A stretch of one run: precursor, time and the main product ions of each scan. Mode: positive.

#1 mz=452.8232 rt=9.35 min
strong (>30%): 90.9760 409.8485 201.0478 302.8372 149.0237 203.1391 132.9900 184.8871 226.9436 179.1094 340.7856 195.9394 240.1544 450.3676

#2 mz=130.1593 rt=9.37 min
strong (>30%): 130.1608
medium (5-30%): 111.0216 100.0822

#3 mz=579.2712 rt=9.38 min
strong (>30%): 164.9207 511.2893 185.8928
medium (5-30%): 342.8659 412.7554 135.1144 461.2153 511.3568 302.8616 133.9776 326.8827 442.8730 212.9388 247.1328

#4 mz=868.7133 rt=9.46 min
strong (>30%): 868.7092 269.2458 255.2339 226.9547 722.9858 674.9359 366.9319 780.7378 82.9458 173.1229 524.6637 539.5481 184.8916 200.9524

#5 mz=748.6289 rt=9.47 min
strong (>30%): 309.2797 746.5858 748.6262 308.9151 513.6663 349.3235 210.9336 616.7325 218.9303 101.0992 226.9710 282.2523 273.1833 441.2855

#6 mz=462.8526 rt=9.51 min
strong (>30%): 226.9520 184.8873 120.9969 271.2639 90.9758 210.1140 270.9889 158.9634 258.9906 279.8998 232.9087 99.1180 227.9148 265.1921

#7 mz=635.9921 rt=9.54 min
strong (>30%): 173.1534 115.1086 200.9800 255.1593 633.4599 385.7993 430.3863 300.8683 629.4451 101.0929 272.2009 172.0893 298.8133 158.9788

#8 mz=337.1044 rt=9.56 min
strong (>30%): 337.1018 244.8536 107.9659 193.9909 294.2028
medium (5-30%): 133.0840 184.8913 177.0350 233.1394

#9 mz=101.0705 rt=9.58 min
strong (>30%): 101.0704

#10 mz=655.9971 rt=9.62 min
strong (>30%): 117.0906 173.1537 270.2209 365.2847 299.2540 307.2435 405.3208 81.0280 652.4771 326.8758
medium (5-30%): 301.2277 357.7969 108.0879 99.0766

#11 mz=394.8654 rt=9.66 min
strong (>30%): 90.9778 226.9532 158.9650 211.0781 107.9682 323.2564 393.3025 227.9566 322.2577
medium (5-30%): 184.8890 159.9735 393.2052 297.9285 337.2617

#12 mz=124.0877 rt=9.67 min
strong (>30%): 124.0875
medium (5-30%): 108.0528

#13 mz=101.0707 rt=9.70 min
strong (>30%): 101.0711 91.7305

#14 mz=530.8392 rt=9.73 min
strong (>30%): 226.9528 242.9103 227.9510 229.0960 324.1964 362.9235 158.9621 228.9546 90.9742 206.8735 328.8048 294.9502 125.0807 235.9068

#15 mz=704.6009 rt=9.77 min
strong (>30%): 281.2461 704.6114 226.9566
medium (5-30%): 267.2389 89.0598 225.1981 177.1117 282.2545 537.2363 133.0909 244.9314 702.5522 199.1666 295.0969

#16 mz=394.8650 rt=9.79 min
strong (>30%): 226.9516 377.3311 184.8938 348.0122 127.1074 284.8066 90.9758 245.1054 291.1486
medium (5-30%): 158.9637 322.2552 226.9853 380.4338 107.9637

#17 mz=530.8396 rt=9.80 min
strong (>30%): 226.9532 158.9642 184.8911 140.1468 327.0261 506.3697
medium (5-30%): 90.9770 283.2621 306.9328 228.9573 311.0036 340.8513 367.3308 198.0374

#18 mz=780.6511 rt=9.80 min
strong (>30%): 780.6533 255.2318 227.1999 269.2469 256.2426 133.0890 270.2517 405.9738 509.7930 429.7721 186.1230 200.9518 779.0590 147.1053

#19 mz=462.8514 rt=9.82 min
strong (>30%): 226.9511 158.9657 85.0994
medium (5-30%): 127.1501 90.9722 302.8095 447.3898 82.9935 159.9705 421.3656 424.3948 300.8444 344.2696 252.7772

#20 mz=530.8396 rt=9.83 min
strong (>30%): 158.9643 226.9528 90.9771 196.1481
medium (5-30%): 190.9105 418.8069 270.2205 365.2119 362.9292 346.7786 184.8825 242.8420 374.8018 400.7837

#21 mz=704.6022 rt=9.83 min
strong (>30%): 704.6011 226.9477 281.2476 282.2461 196.9843 702.5940 305.2462 306.8912 267.1542 442.9439 283.3225 701.0089 700.4827
medium (5-30%): 404.9173

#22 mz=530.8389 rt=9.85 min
strong (>30%): 226.9533 158.9624 416.7838 86.0982 362.9326 205.1103 418.8439 126.9731
medium (5-30%): 277.1663 200.9534 352.7943 107.9639 90.9761 123.9405

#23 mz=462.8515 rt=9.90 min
strong (>30%): 226.9510
medium (5-30%): 90.9758 300.8477 392.7731 158.9640 363.2124 347.7601 201.9535 256.9694 257.9710 460.7453 217.0748 320.8722 418.7864

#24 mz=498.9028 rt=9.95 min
strong (>30%): 226.9536 158.9649
medium (5-30%): 362.9274 164.1054 269.1467 366.1093 473.3244 287.8748 363.9330 430.9250 184.8871 294.9345 440.1497 252.8785

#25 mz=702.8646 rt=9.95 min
strong (>30%): 226.9568 430.9133 699.4918 699.9816
medium (5-30%): 698.9729 362.9169 566.8768 430.9645 474.3326 158.9668 568.8022 687.7149 281.2553 291.2236

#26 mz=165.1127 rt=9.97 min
strong (>30%): 125.0894 118.9783 118.9502 76.9354 162.0034 119.9633 124.0839 138.1023 130.9574 132.9647 117.9614 120.0781 100.9551 120.0062

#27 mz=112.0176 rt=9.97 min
strong (>30%): 109.0190 100.0122 97.0090 110.0148 88.0223 106.0161 98.0062
medium (5-30%): 88.0053 107.0131 101.0093 79.0174 100.0307 98.9577 92.0257

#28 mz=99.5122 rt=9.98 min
strong (>30%): 88.0230 97.0286 97.0085 87.0031
medium (5-30%): 79.0172 98.0079 96.0096 88.9989 91.0252

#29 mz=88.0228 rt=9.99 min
strong (>30%): 88.0261 79.0155

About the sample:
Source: Homo sapiens
MS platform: maXis
Study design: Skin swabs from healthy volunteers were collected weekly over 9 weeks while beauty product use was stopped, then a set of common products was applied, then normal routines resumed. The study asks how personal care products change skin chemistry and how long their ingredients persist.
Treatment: personal products resumed
Method: C18 positive ESI, maXis Q-TOF
Material: skin swab, Armpit
Clinical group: healthy
Time: week 9
Study: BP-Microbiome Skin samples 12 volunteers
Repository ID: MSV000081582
